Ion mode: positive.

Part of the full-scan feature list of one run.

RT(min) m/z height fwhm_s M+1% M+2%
17.93 363.794 4.4e1 2 - -
17.93 117.938 4.1e1 4 - -
17.93 304.885 3.6e1 6 - -
17.93 260.868 2.6e1 9 - -
17.93 406.787 2.1e1 3 - -
17.94 171.991 6.0e1 8 - -
17.94 408.777 5.0e1 11 - -
17.94 127.455 2.1e1 4 - -
17.94 187.952 1.7e1 6 - -
17.94 140.956 4.5e1 4 - -
17.94 163.992 2.7e1 4 - -
17.95 210.922 4.4e1 2 - -
17.95 309.836 2.9e1 9 - -
17.96 112.016 3.3e1 12 - -
17.96 350.857 2.8e1 5 - -
17.96 185.916 2.3e1 5 - -
17.96 148.469 1.7e1 10 - -
17.97 414.742 6.6e1 19 - -
17.97 206.432 1.5e1 7 - -
17.97 132.968 1.0e1 3 - -
17.98 236.940 3.9e1 6 - -
17.98 125.469 2.5e1 10 - -
17.98 134.475 1.7e1 9 - -
17.98 301.832 1.5e1 4 - -
17.98 148.970 1.1e1 5 - -
17.98 145.984 1.1e1 3 - -
17.99 386.822 5.5e1 7 - -
17.99 185.957 4.3e1 6 - -
17.99 249.383 3.0e1 2 - -
17.99 306.860 1.9e1 5 - -
17.99 136.459 1.8e1 17 - -
17.99 601.672 1.6e1 6 - -
17.99 498.712 1.5e1 5 - -
17.99 121.958 1.1e1 2 - -
17.99 203.397 1.3e1 7 - -
17.99 480.727 1.2e1 3 - -
17.99 166.448 1.0e1 6 - -
18.00 305.863 5.5e1 6 - -
18.00 171.993 5.1e1 10 - -
18.00 131.972 2.0e1 2 - -
18.00 230.885 1.7e1 4 - -
18.00 117.958 1.6e1 7 - -
18.00 105.958 1.2e1 9 - -
18.01 223.909 2.7e1 8 - -
18.01 139.989 2.0e1 5 - -
18.01 126.950 1.9e1 4 - -
18.01 152.999 1.7e1 5 - -
18.01 174.450 1.7e1 5 - -
18.01 109.021 1.2e1 7 - -
18.01 187.964 1.2e1 5 - -
18.01 605.621 1.1e1 5 - -
18.02 236.944 3.5e1 4 - -
18.02 117.934 3.1e1 5 - -
18.02 133.969 2.3e1 11 - -
18.02 490.723 2.0e1 9 - -
18.02 697.623 9.2e0 6 - -
18.03 165.445 5.0e1 11 - -
18.03 415.747 2.7e1 6 - -
18.03 151.949 1.8e1 4 - -
18.03 562.657 1.6e1 2 - -
18.04 305.870 5.2e1 9 - -
18.04 336.851 2.2e1 7 - -
18.04 144.933 2.0e1 11 - -
18.04 127.452 1.1e1 7 - -
18.04 111.516 1.0e1 4 - -
18.05 125.465 2.2e1 9 - -
18.05 654.636 1.9e1 8 - -
18.05 223.986 1.2e1 4 - -
18.05 241.398 9.2e0 4 - -
18.06 310.843 5.0e1 6 - -
18.06 126.961 2.1e1 3 - -
18.06 335.870 1.4e1 3 - -
18.06 176.976 1.0e1 5 - -
18.06 322.344 9.1e0 4 - -
18.07 156.967 2.8e1 3 - -
18.07 301.896 1.0e1 4 - -
18.08 159.966 6.4e1 6 - -
18.08 338.845 4.9e1 17 - -
18.08 276.896 2.0e1 3 - -
18.08 579.650 9.1e0 3 - -
18.09 139.962 6.1e1 4 - -
18.09 287.889 4.9e1 7 - -
18.09 275.889 3.1e1 3 - -
18.09 304.882 2.7e1 5 - -
18.09 455.765 2.6e1 7 - -
18.09 131.932 1.5e1 4 - -
18.09 172.951 1.1e1 3 - -
18.09 111.519 1.0e1 4 - -
18.10 293.843 5.9e1 9 - -
18.10 287.882 5.9e1 11 - -
18.10 410.775 3.0e1 6 - -
18.10 199.976 1.0e1 6 - -
18.10 104.953 9.1e0 4 - -
18.10 503.774 1.2e1 5 - -
18.11 100.012 1.0e1 3 - -
18.12 480.727 1.4e1 6 - -
18.12 607.655 1.1e1 5 - -
18.13 185.916 1.9e1 8 - -
18.14 139.966 6.1e1 7 - -
18.15 165.448 4.1e1 5 - -
18.15 263.865 2.6e1 8 - -
18.15 117.960 2.0e1 5 - -
18.15 223.910 1.0e1 4 - -
18.16 112.959 3.6e1 13 - -
18.17 408.785 3.4e1 6 - -
18.17 100.506 2.3e1 9 - -
18.17 481.700 9.1e0 6 - -
18.18 398.768 1.5e1 3 - -
18.19 363.787 3.0e1 5 - -
18.19 137.963 9.1e0 5 - -
18.20 142.958 6.1e1 4 - -
18.20 223.906 1.0e1 4 - -
18.21 303.882 2.2e1 4 - -
18.21 210.918 2.1e1 3 - -
18.21 103.954 8.1e0 3 - -
18.21 112.009 1.1e1 5 - -
18.22 275.881 2.1e1 4 - -
18.22 311.853 1.1e1 7 - -
18.23 156.968 2.0e1 7 - -
18.23 118.941 1.1e1 3 - -
18.24 241.888 2.0e1 4 - -
18.24 236.950 9.1e0 5 - -
18.25 139.964 4.9e1 19 - -
18.25 153.942 1.9e1 4 - -
18.25 195.910 1.7e1 4 - -
18.25 309.846 1.3e1 3 - -
18.25 412.762 1.2e1 5 - -
18.25 295.844 9.1e0 4 - -
18.27 129.951 9.4e0 13 - -
18.28 115.972 3.1e1 3 - -
18.28 131.930 1.3e1 7 - -
18.29 142.961 5.1e1 7 - -
18.29 287.885 2.7e1 6 - -
18.29 144.982 1.1e1 4 - -
18.30 145.930 4.3e1 3 - -
18.30 163.937 1.0e1 3 - -
18.32 118.939 2.0e1 3 - -
18.32 131.967 1.3e1 7 - -
18.35 159.967 5.1e1 7 - -
18.36 149.949 1.1e1 6 - -
18.37 115.965 2.1e1 10 - -
18.37 234.945 1.9e1 5 - -
18.38 186.957 4.9e1 6 - -
18.38 103.954 9.1e0 3 - -
18.38 275.889 1.9e1 4 - -
18.38 100.505 9.1e0 5 - -
18.40 144.974 1.1e1 3 - -
18.42 142.961 4.6e1 13 - -
18.43 130.964 6.6e1 30 - -
18.43 186.953 4.8e1 5 - -
18.43 262.856 1.0e1 7 - -
18.43 107.951 1.2e1 8 - -
18.47 159.964 3.4e1 5 - -
18.47 117.933 3.1e1 14 - -
18.48 235.876 1.1e1 7 - -
18.49 111.965 1.2e1 7 - -
18.49 256.876 1.2e1 4 - -
18.50 246.859 3.0e1 5 - -
18.51 275.884 1.4e1 4 - -
18.51 138.968 8.6e0 6 - -
18.54 112.959 1.6e1 4 - -
18.54 143.957 3.9e1 12 - -
18.56 142.962 3.5e1 11 - -
18.56 163.941 1.4e1 8 - -
18.56 107.948 1.3e1 5 - -
18.57 414.738 1.9e1 8 26 -
18.60 186.956 4.5e1 12 - -
18.60 118.942 3.9e1 16 - -
18.62 135.944 2.0e1 18 - -
18.63 246.862 1.8e1 5 - -
18.64 107.951 1.4e1 5 - -
18.65 408.793 1.8e1 3 - -
18.65 114.966 2.0e1 8 - -
18.65 115.971 9.8e0 8 - -
18.68 100.929 1.4e1 5 - -
18.68 111.967 1.0e1 3 - -
18.70 145.933 4.4e1 11 - -
18.71 186.956 3.6e1 10 - -
18.74 149.950 9.1e0 5 - -
18.76 135.948 2.5e1 4 - -
18.76 241.887 1.5e1 5 - -
18.76 408.778 1.2e1 6 - -
18.77 143.954 2.8e1 3 - -
18.78 262.861 1.3e1 4 - -
18.78 275.884 1.2e1 11 - -
18.80 100.928 1.6e1 6 - -
18.80 246.857 1.4e1 5 - -
18.81 145.931 4.2e1 9 - -
18.81 159.966 2.0e1 4 - -
18.82 182.968 1.5e1 2 - -
18.83 142.961 2.7e1 4 - -
18.83 114.969 2.3e1 8 - -
18.85 263.869 1.4e1 4 - -
18.86 258.885 3.0e1 8 - -
18.87 118.941 5.1e1 22 - -
18.87 139.962 3.5e1 11 - -
18.87 117.932 3.4e1 8 - -
18.90 143.958 3.3e1 9 - -
18.93 338.850 9.1e0 2 - -
18.94 107.947 2.0e1 7 - -
18.95 195.911 1.2e1 7 - -
18.96 258.887 2.2e1 5 - -
18.97 184.977 1.1e1 5 - -
18.98 145.928 3.9e1 3 - -
18.98 140.963 9.3e0 4 - -
19.00 142.958 2.2e1 5 - -
19.02 182.957 2.1e1 4 - -
19.02 159.966 1.5e1 4 - -
19.04 114.963 1.6e1 5 - -
19.04 193.917 1.1e1 5 - -
19.06 149.950 1.4e1 4 - -
19.07 135.944 3.3e1 24 - -
19.09 143.956 2.8e1 12 - -
19.09 159.961 1.7e1 6 - -
19.11 107.955 1.4e1 5 - -
19.11 338.843 9.1e0 6 - -
19.12 117.936 5.1e1 13 - -
19.14 145.926 5.1e1 7 - -
19.16 118.940 3.9e1 10 - -
19.17 107.950 1.4e1 4 - -
19.18 263.862 1.1e1 4 - -
19.18 112.959 1.1e1 5 - -
19.21 139.961 1.9e1 9 - -
19.22 114.964 1.3e1 7 - -
19.25 145.933 4.5e1 5 - -
19.25 146.939 1.4e1 4 - -
19.25 142.960 1.6e1 6 - -
19.29 143.960 3.4e1 7 - -
19.31 114.969 1.4e1 4 - -
19.32 159.960 1.2e1 6 - -
19.33 112.960 9.1e0 10 - -
19.36 145.930 4.6e1 5 - -
19.36 408.791 1.0e1 4 - -
19.39 258.885 1.6e1 6 - -
19.40 107.949 1.7e1 6 - -
19.40 193.923 1.2e1 4 - -
19.44 117.935 4.2e1 5 - -
19.44 143.960 2.9e1 5 - -
19.44 139.960 1.7e1 6 - -
19.44 262.849 1.0e1 4 - -
